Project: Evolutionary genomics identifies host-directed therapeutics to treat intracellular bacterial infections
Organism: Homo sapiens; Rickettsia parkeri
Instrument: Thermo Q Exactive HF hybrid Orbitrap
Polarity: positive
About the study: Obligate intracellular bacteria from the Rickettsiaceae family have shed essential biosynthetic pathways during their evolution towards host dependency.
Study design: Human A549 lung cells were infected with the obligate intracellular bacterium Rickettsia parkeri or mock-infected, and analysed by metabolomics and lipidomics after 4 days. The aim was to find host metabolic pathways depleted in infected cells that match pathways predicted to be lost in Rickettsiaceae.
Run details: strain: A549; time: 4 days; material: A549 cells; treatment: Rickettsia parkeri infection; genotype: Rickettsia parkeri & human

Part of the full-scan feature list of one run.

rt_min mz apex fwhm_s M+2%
7.82 158.9640 5.7e7 3 -
7.82 64.0159 3.7e7 3 -
7.82 116.0706 1.2e7 10 -
7.82 118.0862 4.4e6 14 -
7.82 160.0344 3.3e6 7 -
7.84 90.9766 1.4e8 6 -
7.85 90.9766 1.4e8 5 -
7.85 64.0158 3.9e7 3 -
7.85 205.0682 1.6e7 5 1
7.85 165.1312 1.5e7 8 -
7.85 184.0943 6.5e6 8 -
7.85 163.1157 4.9e6 9 -
7.88 118.0651 3.8e6 7 -
7.91 64.0159 4.2e7 5 -
7.94 122.0811 7.5e6 4 -
7.94 175.1076 3.3e6 3 -
7.96 118.0651 4.6e6 8 -
7.98 201.0158 3.6e6 7 2
7.99 239.1059 2.3e7 3 4
7.99 261.0879 8.9e6 3 4
8.02 90.0550 1.2e7 1 -
8.03 219.1339 3.4e6 3 2
8.04 93.0735 6.9e6 2 -
8.06 154.0586 1.9e7 3 -
8.06 136.0481 6.3e6 2 -
8.06 132.0766 3.0e8 3 -
8.06 90.0549 8.2e7 2 -
8.06 133.0801 1.3e7 3 -
8.06 263.1461 6.2e6 2 -
8.06 133.0738 3.0e6 3 -
8.06 135.0956 3.0e6 3 -
8.08 118.0651 4.3e6 3 -
8.08 93.0737 4.0e8 2 -
8.08 90.0549 1.1e8 3 -
8.08 94.0771 1.3e7 3 -
8.08 91.0583 3.7e6 3 40
8.10 335.0946 8.5e6 3 3
8.10 137.0376 4.7e6 6 -
8.13 269.1606 3.9e6 5 -
8.15 305.0977 4.9e6 3 4
8.22 129.0658 9.6e6 3 -
8.22 118.0651 4.9e6 18 -
8.22 203.1753 1.0e7 3 -
8.24 217.1182 1.4e7 3 1
8.24 132.0767 8.0e6 8 -
8.24 175.1077 4.2e6 3 -
8.24 120.0655 1.1e8 3 1
8.24 102.0550 1.3e7 3 -
8.24 74.0600 7.5e6 2 -
8.24 121.0689 4.9e6 3 -
8.25 335.0946 4.8e6 3 -
8.25 310.1395 3.4e6 3 -
8.26 173.0920 2.3e7 3 1
8.29 93.0738 3.7e6 5 -
8.29 247.1288 7.5e6 3 1
8.32 233.1130 4.3e6 3 -
8.33 179.0484 3.5e7 4 4
8.33 161.0920 1.8e7 3 1
8.33 162.0219 4.0e6 4 4
8.35 205.1182 1.0e7 3 1
8.36 161.1284 2.1e7 4 -
8.36 144.1019 4.2e6 4 -
8.37 76.0393 1.6e7 3 -
8.38 132.0767 7.7e6 12 -
8.38 122.0811 3.2e6 12 -
8.38 93.0738 2.9e6 8 -
8.39 247.1287 4.0e6 3 -
8.40 406.1317 5.8e7 4 3
8.42 384.1498 1.3e7 4 3
8.42 401.1764 3.9e6 3 4
8.42 246.1447 8.6e6 3 1
8.44 118.0651 5.0e6 6 -
8.45 317.1817 3.1e6 3 -
8.47 245.1130 2.1e7 3 1
8.47 191.1025 3.1e6 3 -
8.49 375.1984 4.2e6 3 2
8.52 173.0971 1.4e7 3 -
8.52 347.1994 8.3e6 2 9
8.52 166.0532 6.2e6 3 6
8.52 369.1814 3.2e6 2 8
8.53 174.1033 1.7e8 3 4
8.53 196.0853 2.3e7 3 4
8.53 157.0769 5.9e6 3 4
8.54 368.2290 4.2e6 4 -
8.54 147.0763 6.5e7 2 -
8.54 134.0749 3.3e6 1 -
8.55 152.1077 9.4e7 1 -
8.55 84.0444 4.1e6 2 -
8.56 88.0695 5.8e6 2 -
8.56 169.0583 5.0e6 3 -
8.56 130.0499 4.3e7 3 -
8.56 151.1015 1.7e7 4 -
8.56 174.0898 8.7e6 3 -
8.56 148.0797 5.6e6 3 -
8.57 135.0812 7.1e7 3 1
8.57 134.0749 1.1e7 3 -
8.57 89.0758 9.1e6 3 -
8.58 152.1077 2.0e8 2 1
8.58 84.0444 6.1e6 2 -
8.59 280.0919 2.3e7 3 1
8.59 258.0973 5.4e6 5 -
8.60 537.1946 3.2e6 2 -
8.60 515.2128 1.7e7 2 4
8.62 258.1098 8.9e8 4 1
8.62 64.5264 9.6e6 5 -
8.62 64.5275 7.4e6 4 -
8.62 104.1070 7.1e6 5 -
8.62 106.0498 5.1e6 1 -
8.62 203.1025 4.4e6 5 -
8.62 134.0749 4.2e6 3 -
8.63 118.0651 5.6e6 8 -
8.64 322.0767 7.8e7 3 2
8.64 106.0499 1.7e7 2 -
8.64 427.1192 3.1e6 3 -
8.64 109.0687 1.3e7 3 1
8.64 132.0767 7.2e6 3 -
8.66 244.1291 1.5e7 3 -
8.66 219.0975 8.7e6 3 -
8.66 245.1131 4.6e6 5 -
8.66 344.0587 4.2e6 7 -
8.68 191.1026 4.4e6 3 -
8.69 349.1175 4.4e6 3 4
8.69 132.0767 1.1e7 14 2
8.69 109.0688 3.2e6 2 -
8.71 133.0607 2.5e7 3 1
8.73 118.0651 5.0e6 8 -
8.74 148.0603 3.4e8 2 1
8.75 151.0792 1.1e8 3 1
8.75 84.0445 2.8e7 2 -
8.75 385.1287 1.5e7 3 3
8.75 133.0687 1.3e7 3 -
8.75 87.0633 6.8e6 3 -
8.75 153.0918 6.4e6 3 -
8.75 152.0826 5.9e6 3 -
8.75 150.0730 4.7e6 3 -
8.75 218.1135 4.3e6 3 -
8.75 159.1491 3.8e6 4 -
8.75 131.0532 3.4e6 3 -
8.75 260.1968 3.2e6 4 -
8.75 86.0569 3.2e6 3 10
8.75 105.0738 3.2e6 3 -
8.75 130.0499 5.8e7 3 1
8.75 102.0550 1.3e7 3 -
8.76 84.0444 3.0e7 3 -
8.77 332.1467 5.8e6 3 -
8.78 288.2028 8.9e6 6 -
8.80 176.1029 1.2e8 4 1
8.80 113.0709 3.2e6 3 -
8.80 351.1984 3.1e6 3 -
8.81 159.0764 4.1e7 4 1
8.81 183.1469 4.2e6 4 -
8.81 198.0848 4.2e6 3 -
8.81 177.0869 3.3e6 4 -
8.82 100.0757 7.5e6 5 -
8.82 118.0651 5.6e6 2 -
8.82 188.1755 4.6e8 4 -
8.82 171.1491 1.4e7 4 -
8.82 189.1729 4.4e6 4 -
8.84 118.0651 5.3e6 2 -
8.86 216.0630 1.6e7 3 1
8.87 219.0974 7.5e6 2 -
8.90 132.0767 9.8e6 3 -
8.90 310.1129 3.6e6 5 -
8.92 380.1119 2.9e7 3 4
8.94 203.1501 2.4e8 5 -
8.94 204.1475 3.4e6 5 -
8.95 290.1345 3.7e6 3 -
8.97 118.0651 5.5e6 14 -
8.98 132.0768 9.7e6 10 -
8.98 173.0209 5.1e6 4 -
9.00 348.0702 2.6e7 4 2
9.00 170.0924 8.2e6 9 -
9.02 260.1968 9.8e6 3 -
9.02 542.3296 4.2e6 3 5
9.03 308.0908 2.8e8 3 4
9.03 288.2028 1.7e7 3 1
9.03 219.0975 3.0e6 3 -
9.04 330.0729 3.3e6 5 4
9.04 77.0213 3.0e6 2 -
9.04 615.1747 8.0e6 3 11
9.05 203.1501 2.0e8 3 -
9.08 188.1756 5.3e7 3 -
9.08 231.0975 9.0e6 3 -
9.08 218.1134 5.2e6 3 -
9.10 325.0430 9.6e6 5 2
9.11 260.1968 6.6e6 4 -
9.11 132.0767 1.0e7 2 -
9.14 204.0979 3.7e6 2 -
9.15 206.1519 5.8e6 4 -
9.16 353.1235 1.6e7 2 -
9.16 170.0577 8.2e6 3 -
9.16 206.0552 6.8e6 2 -
9.16 339.1079 6.0e6 2 -
9.16 367.1392 1.4e8 2 2
9.17 134.0448 3.5e7 3 1
9.17 88.0393 2.9e6 3 -
9.18 184.0731 1.7e9 3 1
9.18 185.0706 5.5e6 3 -
9.18 124.9998 4.8e6 3 -
9.18 86.0964 3.0e6 3 -
